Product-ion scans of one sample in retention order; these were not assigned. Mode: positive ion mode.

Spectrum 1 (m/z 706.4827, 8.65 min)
|Peak|ProductMz|Abundance|
|---|---|---|
|1|706.481|999|
|2|703.427|280|
|3|663.452|125|
|4|607.389|122|
|5|559.514|105|
|6|704.427|83|
|7|551.326|69|
|8|495.263|66|
|9|608.392|59|
|10|664.460|51|

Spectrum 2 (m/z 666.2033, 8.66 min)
|Peak|ProductMz|Abundance|
|---|---|---|
|1|666.204|999|
|2|495.264|307|
|3|551.324|267|
|4|519.253|197|
|5|607.396|182|
|6|663.448|112|
|7|496.263|112|
|8|104.956|101|
|9|380.235|99|
|10|268.981|92|

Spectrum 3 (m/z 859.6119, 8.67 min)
|Peak|ProductMz|Abundance|
|---|---|---|
|1|525.346|999|
|2|438.280|776|
|3|856.581|768|
|4|409.256|759|
|5|554.368|732|
|6|728.495|672|
|7|815.557|658|
|8|816.543|649|
|9|175.106|636|
|10|816.053|603|

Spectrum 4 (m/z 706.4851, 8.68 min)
|Peak|ProductMz|Abundance|
|---|---|---|
|1|706.484|999|
|2|703.429|263|
|3|607.391|173|
|4|663.458|168|
|5|704.429|150|
|6|551.327|139|
|7|495.265|105|
|8|559.515|104|
|9|552.328|69|
|10|664.465|60|

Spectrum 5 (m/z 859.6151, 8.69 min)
|Peak|ProductMz|Abundance|
|---|---|---|
|1|438.277|999|
|2|467.299|846|
|3|409.260|753|
|4|816.805|613|
|5|795.560|557|
|6|857.569|545|
|7|525.347|484|
|8|583.899|474|
|9|816.050|472|
|10|447.288|452|

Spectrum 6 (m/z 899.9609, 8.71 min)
|Peak|ProductMz|Abundance|
|---|---|---|
|1|899.960|999|
|2|880.614|792|
|3|880.276|625|
|4|880.944|315|
|5|881.284|256|
|6|897.836|133|
|7|895.956|132|
|8|881.611|115|
|9|896.621|112|
|10|898.331|110|

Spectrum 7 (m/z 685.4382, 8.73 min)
|Peak|ProductMz|Abundance|
|---|---|---|
|1|685.437|999|
|2|519.264|6|

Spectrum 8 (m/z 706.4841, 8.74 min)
|Peak|ProductMz|Abundance|
|---|---|---|
|1|706.484|999|
|2|703.430|354|
|3|607.391|318|
|4|704.434|205|
|5|551.327|172|
|6|663.453|168|
|7|702.976|147|
|8|608.396|130|
|9|552.334|122|
|10|559.518|109|

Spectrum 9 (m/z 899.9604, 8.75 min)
|Peak|ProductMz|Abundance|
|---|---|---|
|1|899.960|999|
|2|880.615|432|
|3|880.274|410|
|4|880.943|334|
|5|881.286|190|
|6|896.299|171|
|7|496.328|105|
|8|898.080|100|
|9|861.275|95|
|10|525.347|92|

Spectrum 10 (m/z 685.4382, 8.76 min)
|Peak|ProductMz|Abundance|
|---|---|---|
|1|685.438|999|
|2|519.257|6|

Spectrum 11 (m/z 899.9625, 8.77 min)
|Peak|ProductMz|Abundance|
|---|---|---|
|1|899.960|999|
|2|880.609|494|
|3|880.279|442|
|4|880.945|399|
|5|881.284|238|
|6|881.610|146|
|7|896.300|145|
|8|895.964|127|
|9|852.823|83|
|10|861.266|80|

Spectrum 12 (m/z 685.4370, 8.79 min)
|Peak|ProductMz|Abundance|
|---|---|---|
|1|685.436|999|

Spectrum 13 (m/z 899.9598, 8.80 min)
|Peak|ProductMz|Abundance|
|---|---|---|
|1|899.964|999|
|2|880.614|543|
|3|880.951|360|
|4|880.276|324|
|5|881.282|125|
|6|898.085|83|
|7|896.291|80|
|8|881.625|72|
|9|895.948|72|
|10|896.632|69|

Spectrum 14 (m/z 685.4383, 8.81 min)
|Peak|ProductMz|Abundance|
|---|---|---|
|1|685.438|999|

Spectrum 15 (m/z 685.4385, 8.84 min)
|Peak|ProductMz|Abundance|
|---|---|---|
|1|685.438|999|

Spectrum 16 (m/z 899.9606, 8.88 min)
|Peak|ProductMz|Abundance|
|---|---|---|
|1|899.960|999|
|2|880.611|513|
|3|880.280|485|
|4|880.949|292|
|5|895.955|145|
|6|881.288|136|
|7|896.297|99|
|8|897.588|80|
|9|881.616|77|
|10|861.272|75|

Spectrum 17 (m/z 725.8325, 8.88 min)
|Peak|ProductMz|Abundance|
|---|---|---|
|1|685.438|999|
|2|686.441|473|
|3|725.831|121|
|4|687.445|112|

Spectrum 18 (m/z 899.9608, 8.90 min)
|Peak|ProductMz|Abundance|
|---|---|---|
|1|899.959|999|
|2|880.610|410|
|3|880.942|297|
|4|880.277|278|
|5|881.281|204|
|6|881.612|87|
|7|895.954|74|
|8|896.292|64|
|9|409.259|56|
|10|583.395|49|

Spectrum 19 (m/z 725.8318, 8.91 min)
|Peak|ProductMz|Abundance|
|---|---|---|
|1|685.437|999|
|2|686.440|423|
|3|725.832|122|
|4|687.441|100|

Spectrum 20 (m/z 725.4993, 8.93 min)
|Peak|ProductMz|Abundance|
|---|---|---|
|1|685.438|999|
|2|686.441|398|
|3|725.496|101|
|4|687.444|78|

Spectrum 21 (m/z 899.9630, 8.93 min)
|Peak|ProductMz|Abundance|
|---|---|---|
|1|899.961|999|
|2|880.617|472|
|3|880.278|427|
|4|880.951|317|
|5|881.287|166|
|6|895.966|110|
|7|881.620|94|
|8|860.932|61|
|9|896.296|60|
|10|583.387|54|

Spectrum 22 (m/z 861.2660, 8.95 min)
|Peak|ProductMz|Abundance|
|---|---|---|
|1|861.267|999|
|2|554.367|37|
|3|816.805|35|
|4|438.283|32|
|5|816.294|32|
|6|467.301|28|
|7|857.571|27|
|8|816.054|26|
|9|816.548|25|
|10|351.209|23|

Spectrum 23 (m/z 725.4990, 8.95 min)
|Peak|ProductMz|Abundance|
|---|---|---|
|1|685.438|999|
|2|686.442|427|
|3|725.498|118|
|4|687.445|83|

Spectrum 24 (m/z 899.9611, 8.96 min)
|Peak|ProductMz|Abundance|
|---|---|---|
|1|899.961|999|
|2|880.619|512|
|3|880.945|340|
|4|880.283|312|
|5|895.964|137|
|6|881.287|122|
|7|896.292|119|
|8|881.618|75|
|9|897.828|54|
|10|583.391|41|

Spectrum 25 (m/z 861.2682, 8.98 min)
|Peak|ProductMz|Abundance|
|---|---|---|
|1|861.267|999|
|2|816.304|78|
|3|467.306|46|
|4|525.348|43|
|5|438.282|42|
|6|816.552|42|
|7|612.411|35|
|8|379.732|34|
|9|819.813|33|
|10|554.377|32|

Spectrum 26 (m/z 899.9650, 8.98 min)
|Peak|ProductMz|Abundance|
|---|---|---|
|1|899.961|999|
|2|880.616|478|
|3|880.282|399|
|4|880.947|364|
|5|881.288|152|
|6|896.291|109|
|7|881.612|83|
|8|896.621|77|
|9|895.959|67|
|10|438.282|58|

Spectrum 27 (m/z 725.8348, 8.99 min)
|Peak|ProductMz|Abundance|
|---|---|---|
|1|685.439|999|
|2|686.442|429|
|3|725.834|138|
|4|687.446|96|

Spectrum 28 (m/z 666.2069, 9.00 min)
|Peak|ProductMz|Abundance|
|---|---|---|
|1|666.203|999|
|2|519.257|111|
|3|495.257|43|
|4|551.324|37|
|5|520.261|34|
|6|186.972|33|
|7|663.459|33|
|8|496.324|32|
|9|438.298|30|
|10|172.953|29|

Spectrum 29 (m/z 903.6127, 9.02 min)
|Peak|ProductMz|Abundance|
|---|---|---|
|1|900.296|999|
|2|880.615|975|
|3|899.961|968|
|4|880.279|747|
|5|880.949|734|
|6|900.633|681|
|7|899.627|445|
|8|900.969|349|
|9|881.282|346|
|10|881.622|236|

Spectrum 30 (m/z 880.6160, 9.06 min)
|Peak|ProductMz|Abundance|
|---|---|---|
|1|880.616|999|
|2|861.274|32|
|3|861.605|31|
|4|877.850|30|
|5|860.932|30|
|6|525.351|24|
|7|554.372|22|
|8|583.396|21|
|9|467.307|17|
|10|496.324|16|

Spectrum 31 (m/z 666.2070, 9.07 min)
|Peak|ProductMz|Abundance|
|---|---|---|
|1|666.205|999|
|2|519.256|141|
|3|254.964|32|
|4|186.974|31|
|5|551.331|29|
|6|438.280|29|
|7|583.391|28|
|8|268.980|27|
|9|520.274|26|
|10|587.546|26|

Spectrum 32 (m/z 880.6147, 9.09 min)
|Peak|ProductMz|Abundance|
|---|---|---|
|1|880.614|999|
|2|554.370|31|
|3|861.263|29|
|4|861.603|27|
|5|583.391|20|
|6|117.056|16|
|7|878.345|16|
|8|496.326|14|
|9|641.935|14|
|10|217.088|14|

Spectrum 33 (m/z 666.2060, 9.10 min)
|Peak|ProductMz|Abundance|
|---|---|---|
|1|666.206|999|
|2|519.257|112|
|3|186.972|40|
|4|268.984|32|
|5|520.259|29|
|6|525.353|27|
|7|380.241|27|
|8|104.957|25|
|9|495.256|23|
|10|554.367|23|

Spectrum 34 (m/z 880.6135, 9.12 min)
|Peak|ProductMz|Abundance|
|---|---|---|
|1|880.614|999|
|2|861.260|34|
|3|860.931|23|
|4|409.261|19|
|5|438.283|19|
|6|467.300|17|
|7|878.096|17|
|8|861.598|17|
|9|380.233|16|
|10|467.807|13|

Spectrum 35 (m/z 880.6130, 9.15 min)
|Peak|ProductMz|Abundance|
|---|---|---|
|1|880.613|999|
|2|496.326|26|
|3|554.369|25|
|4|877.849|21|
|5|860.936|20|
|6|861.590|20|
|7|878.088|17|
|8|467.308|17|
|9|583.392|16|
|10|861.266|16|

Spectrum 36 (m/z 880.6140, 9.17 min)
|Peak|ProductMz|Abundance|
|---|---|---|
|1|880.615|999|
|2|861.270|24|
|3|438.283|21|
|4|878.595|21|
|5|409.258|19|
|6|496.324|19|
|7|878.088|19|
|8|860.925|19|
|9|186.099|18|
|10|878.345|18|

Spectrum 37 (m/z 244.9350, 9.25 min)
|Peak|ProductMz|Abundance|
|---|---|---|
|1|124.053|999|
|2|148.057|240|
|3|80.906|166|
|4|104.956|122|
|5|83.019|71|
|6|165.089|68|
|7|82.904|56|
|8|184.863|47|
|9|107.023|46|

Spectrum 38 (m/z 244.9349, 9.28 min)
|Peak|ProductMz|Abundance|
|---|---|---|
|1|124.053|999|
|2|148.057|299|
|3|80.906|157|
|4|83.019|69|
|5|165.085|69|
|6|107.023|61|
|7|104.956|54|
|8|82.904|47|

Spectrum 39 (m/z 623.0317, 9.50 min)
|Peak|ProductMz|Abundance|
|---|---|---|
|1|540.003|999|
|2|623.033|766|
|3|477.984|340|
|4|558.013|284|
|5|475.988|233|
|6|393.961|228|
|7|455.980|171|
|8|413.969|146|
|9|331.941|130|
|10|415.966|125|

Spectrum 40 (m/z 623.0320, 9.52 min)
|Peak|ProductMz|Abundance|
|---|---|---|
|1|540.003|999|
|2|623.031|862|
|3|477.985|369|
|4|558.013|338|
|5|393.962|241|
|6|475.989|234|
|7|455.981|210|
|8|413.969|165|
|9|331.942|132|
|10|415.965|126|

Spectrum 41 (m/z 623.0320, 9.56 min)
|Peak|ProductMz|Abundance|
|---|---|---|
|1|540.003|999|
|2|623.031|900|
|3|477.984|413|
|4|558.015|313|
|5|393.962|232|
|6|475.988|226|
|7|455.981|217|
|8|413.969|141|
|9|331.942|127|
|10|415.965|126|

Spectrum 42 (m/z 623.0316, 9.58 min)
|Peak|ProductMz|Abundance|
|---|---|---|
|1|540.003|999|
|2|623.031|880|
|3|477.985|407|
|4|558.015|315|
|5|393.961|233|
|6|475.989|229|
|7|455.983|214|
|8|413.969|179|
|9|331.941|130|
|10|415.964|130|

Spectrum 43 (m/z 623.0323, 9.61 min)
|Peak|ProductMz|Abundance|
|---|---|---|
|1|540.003|999|
|2|623.032|884|
|3|477.985|374|
|4|558.014|336|
|5|393.961|247|
|6|475.989|241|
|7|455.982|200|
|8|413.969|153|
|9|331.941|147|
|10|415.966|144|

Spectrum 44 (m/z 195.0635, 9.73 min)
|Peak|ProductMz|Abundance|
|---|---|---|
|1|132.926|999|
|2|150.939|875|
|3|138.035|435|
|4|72.894|391|
|5|142.923|252|
|6|70.914|210|
|7|110.035|146|
|8|155.945|126|
|9|114.913|124|
|10|90.908|117|

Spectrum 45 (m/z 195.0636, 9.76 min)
|Peak|ProductMz|Abundance|
|---|---|---|
|1|132.926|999|
|2|150.939|938|
|3|138.035|622|
|4|72.894|421|
|5|142.923|268|
|6|70.914|239|
|7|195.063|155|
|8|110.035|145|
|9|90.908|137|
|10|114.912|131|

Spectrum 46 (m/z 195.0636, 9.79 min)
|Peak|ProductMz|Abundance|
|---|---|---|
|1|132.926|999|
|2|150.939|828|
|3|138.035|600|
|4|72.894|362|
|5|142.923|230|
|6|70.914|206|
|7|110.036|190|
|8|195.064|153|
|9|155.945|130|
|10|114.912|125|

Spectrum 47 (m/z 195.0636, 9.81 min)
|Peak|ProductMz|Abundance|
|---|---|---|
|1|132.926|999|
|2|150.939|955|
|3|138.035|809|
|4|72.894|438|
|5|142.923|293|
|6|110.035|259|
|7|70.914|195|
|8|195.063|186|
|9|123.009|151|
|10|114.913|139|

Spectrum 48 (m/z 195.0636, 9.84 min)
|Peak|ProductMz|Abundance|
|---|---|---|
|1|132.926|999|
|2|138.035|905|
|3|150.939|829|
|4|72.894|321|
|5|110.035|298|
|6|142.923|249|
|7|123.009|170|
|8|195.063|159|
|9|114.913|148|
|10|70.914|144|

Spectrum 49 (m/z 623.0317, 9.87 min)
|Peak|ProductMz|Abundance|
|---|---|---|
|1|540.004|999|
|2|623.032|944|
|3|477.984|388|
|4|558.014|322|
|5|393.962|247|
|6|475.989|234|
|7|455.981|214|
|8|413.970|161|
|9|331.941|134|
|10|415.964|126|

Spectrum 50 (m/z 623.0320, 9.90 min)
|Peak|ProductMz|Abundance|
|---|---|---|
|1|540.003|999|
|2|623.031|938|
|3|477.985|361|
|4|558.015|319|
|5|393.961|247|
|6|475.989|214|
|7|455.981|200|
|8|413.969|155|
|9|415.964|141|
|10|331.941|117|

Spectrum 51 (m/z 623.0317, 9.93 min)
|Peak|ProductMz|Abundance|
|---|---|---|
|1|540.003|999|
|2|623.031|924|
|3|477.985|396|
|4|558.015|337|
|5|393.962|249|
|6|475.988|233|
|7|455.981|214|
|8|413.970|150|
|9|415.965|132|
|10|331.942|127|

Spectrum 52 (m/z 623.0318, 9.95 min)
|Peak|ProductMz|Abundance|
|---|---|---|
|1|540.003|999|
|2|623.031|931|
|3|477.985|362|
|4|558.015|344|
|5|393.963|246|
|6|475.988|237|
|7|455.983|198|
|8|413.969|172|
|9|415.964|134|
|10|331.941|133|

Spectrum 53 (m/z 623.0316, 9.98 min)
|Peak|ProductMz|Abundance|
|---|---|---|
|1|540.003|999|
|2|623.031|914|
|3|477.984|400|
|4|558.016|305|
|5|475.988|245|
|6|393.962|231|
|7|455.981|206|
|8|413.969|165|
|9|331.942|135|
|10|415.965|120|

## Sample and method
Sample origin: Paenibacillus
Acquired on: impact HD
This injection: material: bacterial culture extract; time: 96 h; treatment: no additive; medium: BHI
Title: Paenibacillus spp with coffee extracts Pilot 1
